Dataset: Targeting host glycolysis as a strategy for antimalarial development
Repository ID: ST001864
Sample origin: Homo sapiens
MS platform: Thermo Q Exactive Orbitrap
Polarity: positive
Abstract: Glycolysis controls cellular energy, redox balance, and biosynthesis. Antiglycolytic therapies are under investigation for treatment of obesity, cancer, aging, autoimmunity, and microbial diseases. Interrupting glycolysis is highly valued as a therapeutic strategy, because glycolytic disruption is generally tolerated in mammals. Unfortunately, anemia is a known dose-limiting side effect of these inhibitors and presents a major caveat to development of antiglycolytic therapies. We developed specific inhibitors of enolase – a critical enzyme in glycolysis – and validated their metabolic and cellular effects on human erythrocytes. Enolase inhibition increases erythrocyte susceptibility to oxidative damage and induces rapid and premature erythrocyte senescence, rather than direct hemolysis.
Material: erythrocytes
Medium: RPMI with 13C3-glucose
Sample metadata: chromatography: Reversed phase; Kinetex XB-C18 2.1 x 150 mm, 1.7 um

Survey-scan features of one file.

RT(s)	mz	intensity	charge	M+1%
60	83.537	5.8e6	-	-
60	83.038	4.8e6	-	-
60	218.984	4.4e6	1	24
60	73.533	4.4e6	-	-
60	86.994	4.0e6	1	12
60	152.036	3.7e6	1	10
60	146.030	2.9e6	1	12
60	125.987	2.8e6	-	-
60	118.035	2.7e6	1	13
60	111.010	2.5e6	-	-
60	83.040	2.4e6	-	-
60	101.026	2.0e6	1	9
60	165.007	1.8e6	1	12
60	223.989	1.6e6	1	23
60	265.016	1.6e6	1	22
60	132.998	1.4e6	-	-
60	200.973	1.2e6	1	21
60	156.014	1.2e6	-	-
60	72.029	1.2e6	-	-
60	84.961	1.1e6	-	-
60	71.530	1.0e6	-	-
60	83.015	9.2e5	-	-
60	145.035	7.3e5	-	-
60	89.524	7.3e5	-	-
60	102.971	6.6e5	-	-
60	77.009	6.3e5	-	-
60	142.035	6.2e5	-	-
60	74.033	6.0e5	-	-
60	146.996	5.8e5	-	-
60	216.951	5.7e5	-	-
60	158.165	5.6e5	-	-
60	72.082	5.3e5	-	-
60	68.983	5.3e5	-	-
60	85.089	5.0e5	-	-
60	80.035	4.5e5	-	-
60	286.959	4.3e5	1	26
60	93.603	4.0e5	-	-
60	168.445	4.0e5	-	-
60	239.967	3.8e5	-	-
60	221.931	3.7e5	-	-
60	163.045	3.6e5	-	-
60	84.038	3.6e5	-	-
60	249.926	3.4e5	-	-
60	174.025	3.3e5	-	-
61	112.113	1.8e6	1	8
61	215.223	1.4e6	1	13
62	94.046	1.4e7	-	-
62	95.045	2.3e6	-	-
62	164.067	7.9e5	-	-
62	124.044	5.3e5	-	-
62	192.062	4.6e5	-	-
62	203.223	1.1e7	1	11
62	129.139	3.5e6	1	8
62	147.113	2.7e6	1	7
62	133.097	2.3e6	-	-
62	116.071	1.9e6	1	5
62	157.084	1.6e6	1	7
62	130.086	1.4e6	1	7
62	271.188	1.1e6	-	-
63	122.925	6.9e6	-	-
63	156.077	1.5e6	-	-
63	122.058	6.6e5	-	-
63	268.960	4.3e5	-	-
63	318.937	4.0e5	1	30
63	171.099	3.4e5	-	-
64	146.165	9.6e6	1	8
64	288.918	1.7e6	1	15
64	272.944	1.0e6	1	14
64	204.957	8.1e5	-	-
64	424.893	7.1e5	1	20
64	304.892	1.6e6	1	15
64	320.866	1.3e6	1	14
64	440.867	9.2e5	1	17
64	356.906	7.8e5	1	15
64	236.905	7.4e5	-	-
64	372.880	7.4e5	-	-
64	456.841	7.2e5	1	14
64	388.854	4.9e5	-	-
64	508.855	4.5e5	-	-
64	524.829	4.2e5	-	-
64	592.816	3.8e5	-	-
64	576.842	3.6e5	-	-
64	99.532	3.5e5	-	-
64	492.881	3.4e5	-	-
65	472.816	3.5e5	-	-
66	239.162	1.0e6	-	-
66	90.977	3.9e6	-	-
66	177.061	4.5e5	-	-
67	106.951	3.6e6	-	-
67	189.160	3.4e6	1	11
67	226.951	2.9e6	-	-
67	698.772	1.6e6	1	14
67	158.964	1.2e6	-	-
67	446.888	1.1e6	-	-
67	598.836	7.9e5	-	-
67	193.035	6.3e5	-	-
67	750.785	6.1e5	-	-
67	834.746	6.1e5	-	-
67	514.875	5.0e5	-	-
67	209.009	4.8e5	-	-
67	666.824	4.6e5	-	-
67	233.078	4.3e5	-	-
67	818.772	3.6e5	-	-
67	122.925	4.6e7	1	1
67	274.873	2.4e7	1	3
67	258.899	1.9e7	1	4
67	242.925	1.1e7	1	4
67	290.847	9.0e6	1	3
67	190.912	8.4e6	-	-
67	206.886	7.5e6	-	-
67	410.848	6.1e6	1	5
67	494.809	5.4e6	1	7
67	478.836	5.1e6	1	8
67	426.822	4.8e6	-	-
67	394.874	4.0e6	1	6
67	342.861	3.9e6	1	5
67	510.784	3.4e6	1	7
67	462.861	3.2e6	1	6
67	562.797	3.1e6	1	8
67	326.887	2.8e6	1	5
67	546.823	2.6e6	1	8
67	174.938	2.5e6	-	-
67	358.834	2.5e6	-	-
67	578.771	2.3e6	1	8
67	630.784	2.2e6	1	9
67	646.758	2.2e6	1	11
67	442.796	1.9e6	-	-
67	714.745	1.8e6	1	16
67	614.810	1.7e6	1	8
67	378.900	1.6e6	-	-
67	208.884	1.6e6	-	-
67	428.820	1.4e6	-	-
67	530.849	1.4e6	-	-
67	782.733	1.4e6	1	18
67	730.719	1.3e6	1	17
67	662.732	1.3e6	-	-
67	526.757	1.3e6	-	-
67	192.910	1.2e6	-	-
67	798.707	1.2e6	1	22
67	766.759	1.1e6	1	15
67	594.745	1.1e6	-	-
67	682.798	9.9e5	-	-
67	310.913	9.8e5	-	-
67	850.720	8.1e5	1	21
67	173.058	8.0e5	-	-
67	866.694	7.8e5	1	21
67	814.681	7.6e5	1	18
67	360.832	7.5e5	-	-
67	444.794	7.1e5	-	-
67	746.693	6.9e5	-	-
67	664.730	5.9e5	-	-
67	882.668	5.7e5	1	25
67	678.706	5.2e5	-	-
67	596.743	4.8e5	-	-
67	528.756	4.7e5	-	-
67	219.083	4.1e5	-	-
67	458.770	3.8e5	-	-
68	236.080	2.2e6	1	11
68	213.075	1.4e6	-	-
68	287.162	1.4e6	1	16
68	84.912	1.2e6	-	-
68	235.057	1.2e6	-	-
68	251.031	8.1e5	-	-
68	255.136	7.8e5	-	-
68	197.101	7.1e5	-	-
68	86.909	5.2e5	-	-
68	216.015	3.5e5	-	-
69	315.018	7.6e7	1	9
69	299.044	7.4e7	1	9
69	283.070	1.6e7	1	8
69	383.005	1.3e7	-	-
69	398.979	9.0e6	-	-
69	367.031	8.0e6	-	-
69	450.992	7.7e6	-	-
69	591.072	5.7e6	1	19
69	466.967	5.5e6	-	-
69	435.019	3.5e6	-	-
69	534.954	3.3e6	-	-
69	518.980	2.9e6	-	-
69	351.057	2.4e6	-	-
69	602.941	2.3e6	-	-
69	317.115	1.8e6	1	18
69	482.941	1.6e6	-	-
69	357.250	1.5e6	1	19
69	222.988	1.3e6	-	-
69	419.045	1.1e6	-	-
69	265.112	9.3e5	-	-
69	198.124	6.9e5	-	-
69	220.106	3.8e5	-	-
69	277.062	4.4e8	1	8
69	261.088	2.2e8	1	8
69	515.161	2.5e7	1	19
69	104.108	2.0e7	1	6
69	175.119	1.7e7	1	7
69	715.303	1.1e7	-	-
69	737.285	8.8e6	1	29
69	575.098	7.4e6	1	18
69	537.143	5.6e6	-	-
69	559.124	5.3e6	1	20
69	753.259	3.7e6	-	-
69	553.116	2.8e6	-	-
69	521.169	2.8e6	-	-
69	413.217	2.7e6	-	-
69	179.128	2.2e6	2	19
69	775.241	2.2e6	-	-
69	797.222	2.0e6	-	-
69	759.267	1.7e6	-	-
69	281.056	1.4e6	-	-
69	207.014	1.3e6	-	-
69	543.151	1.0e6	-	-
69	69.265	8.4e5	-	-
69	200.068	8.4e5	-	-
69	301.141	8.0e5	-	-
69	302.115	6.9e5	-	-
69	292.017	4.8e5	-	-
69	65.271	4.8e5	-	-
69	191.040	4.6e5	-	-
70	239.106	8.6e8	1	8
70	477.205	1.4e8	1	19
70	385.175	3.4e7	1	15
70	162.112	3.0e7	1	8
70	499.187	1.8e7	1	18
70	133.061	8.4e6	-	-
70	106.050	6.7e6	-	-
70	185.032	6.0e6	-	-
70	240.104	5.0e6	-	-
70	371.159	3.4e6	-	-
70	296.066	2.2e6	-	-
70	407.157	2.0e6	-	-
70	99.093	1.2e6	-	-
70	530.115	1.2e6	1	51
70	185.128	1.1e6	-	-
70	371.196	1.0e6	-	-
70	88.040	9.6e5	-	-
70	87.056	9.4e5	-	-
70	152.038	9.2e5	-	-
70	184.095	7.5e5	-	-
70	293.026	6.6e5	-	-
70	171.017	5.6e5	-	-
70	295.026	4.8e5	-	-
70	157.134	4.6e5	-	-
70	110.072	3.9e5	-	-
70	88.077	3.9e5	-	-
71	147.076	9.2e7	1	5
71	130.050	6.1e7	1	6
71	79.022	3.5e7	-	-
71	90.056	1.2e7	1	4
71	120.066	9.6e6	-	-
71	84.045	7.8e6	-	-
71	169.058	5.5e6	-	-
71	176.103	5.5e6	-	-
71	159.076	4.6e6	-	-
71	258.110	4.5e6	-	-
71	102.056	2.8e6	-	-
71	101.072	2.0e6	-	-
71	230.114	1.6e6	-	-
71	280.092	1.6e6	-	-
71	83.061	1.5e6	-	-
71	184.073	1.3e6	-	-
71	370.164	1.3e6	-	-
71	214.059	1.1e6	-	-
71	198.085	9.7e5	-	-
71	151.048	9.2e5	-	-
71	155.043	6.9e5	-	-
71	414.202	6.9e5	-	-
71	113.964	6.5e5	-	-
71	166.053	5.4e5	-	-
71	152.032	4.9e5	-	-
71	113.071	4.6e5	-	-
71	533.124	4.4e5	-	-
71	112.062	3.9e5	-	-
71	118.087	2.1e8	1	6
71	206.063	8.8e7	-	-
71	203.053	8.1e7	1	6
71	156.042	4.0e7	1	6
71	222.037	3.3e7	-	-
71	140.068	2.9e7	-	-
71	219.027	2.9e7	-	-
71	129.066	1.5e7	-	-
71	146.118	1.4e7	1	8
71	131.118	8.5e6	1	7
71	74.061	7.7e6	-	-
71	133.074	4.9e6	-	-
71	114.067	4.1e6	-	-
71	154.059	3.0e6	-	-
71	444.161	2.6e6	-	-
71	136.048	2.2e6	-	-
71	249.156	2.2e6	-	-
71	242.642	2.1e6	-	-
71	441.151	2.1e6	-	-
71	85.029	1.6e6	-	-
71	86.061	9.4e5	-	-
71	114.055	7.3e5	-	-
71	191.103	7.2e5	-	-
71	229.088	5.7e5	-	-
71	101.060	4.4e5	-	-
71	149.060	4.2e5	-	-
71	115.076	4.0e5	-	-
71	127.087	3.8e5	-	-
71	199.169	3.7e5	-	-
72	132.077	4.5e8	1	4
72	116.071	8.8e7	1	5
72	170.033	7.2e6	-	-
72	70.066	6.3e6	-	-
72	138.055	5.4e6	-	-
72	244.079	3.0e6	-	-
72	260.053	2.3e6	-	-
72	122.027	1.6e6	-	-
72	104.071	1.4e6	-	-
72	204.123	3.7e7	1	11
72	160.133	2.1e7	1	7
72	144.102	1.9e7	1	7
72	192.160	8.9e6	-	-
72	182.058	5.2e6	-	-
72	370.175	2.7e6	-	-
72	186.112	2.4e6	-	-
72	262.128	2.4e6	-	-
72	468.195	2.0e6	-	-
72	188.128	1.9e6	-	-
72	214.141	1.6e6	-	-
72	157.027	1.1e6	-	-
72	175.108	1.1e6	-	-
72	172.133	9.6e5	-	-
72	291.471	9.4e5	-	-
73	132.102	3.9e8	1	7
73	101.004	2.0e8	1	2
73	86.097	1.2e8	1	6
73	123.056	5.3e7	1	6
73	182.081	4.1e7	1	9
73	150.058	3.5e7	1	6
73	116.977	2.2e7	1	2
73	241.155	1.8e7	1	12
73	72.082	1.7e7	-	-
73	136.076	1.6e7	-	-
73	179.017	1.6e7	1	4
73	230.096	1.2e7	1	12
73	714.643	1.1e7	-	-
73	218.139	1.1e7	-	-
73	366.179	1.0e7	3	42
73	714.726	9.4e6	-	-
73	229.155	9.1e6	1	11
73	165.055	9.1e6	-	-
73	779.610	9.1e6	-	-
73	779.519	8.4e6	-	-
73	714.559	8.0e6	-	-
73	133.032	7.9e6	-	-
73	857.470	7.7e6	-	-
73	210.116	7.6e6	-	-
73	366.012	7.4e6	3	103
73	779.428	7.1e6	-	-
73	123.044	6.6e6	-	-
73	375.224	6.4e6	-	-
73	137.046	5.7e6	-	-
73	857.570	5.1e6	-	-
73	134.027	4.7e6	-	-
73	507.354	4.4e6	-	-
73	300.278	4.1e6	2	38
73	147.044	3.6e6	-	-
73	439.414	3.6e6	-	-
73	104.053	3.5e6	-	-
73	249.243	3.2e6	2	23
73	439.013	2.9e6	-	-
73	246.091	2.7e6	-	-
73	186.106	2.4e6	-	-
73	153.139	2.4e6	-	-
73	715.060	2.3e6	-	-
73	659.671	2.1e6	-	-
73	119.050	2.0e6	-	-
73	268.052	1.9e6	-	-
73	205.119	1.8e6	-	-
73	857.870	1.8e6	-	-
73	102.003	1.6e6	-	-
73	439.614	1.6e6	-	-
73	779.246	1.6e6	-	-
73	313.868	1.6e6	-	-
73	174.149	1.6e6	-	-
73	319.505	1.5e6	-	-
73	291.271	1.5e6	-	-
73	319.304	1.3e6	-	-
73	314.011	1.2e6	-	-
73	857.068	1.1e6	-	-
73	194.118	1.1e6	-	-
73	659.594	1.1e6	-	-
73	246.145	1.0e6	-	-
73	363.836	9.1e5	-	-
73	219.134	8.5e5	-	-
73	614.358	7.3e5	-	-
73	411.386	5.8e5	-	-
73	368.590	4.6e5	-	-
74	79.022	3.8e9	-	-
74	81.018	1.8e8	-	-
74	166.086	2.1e7	1	11
74	120.081	2.0e7	1	10
74	779.792	7.3e6	-	-
74	779.700	7.1e6	-	-
74	857.370	6.9e6	-	-
74	714.476	5.7e6	3	123
74	714.894	5.1e6	-	-
74	857.270	5.1e6	2	64
74	439.213	4.6e6	-	-
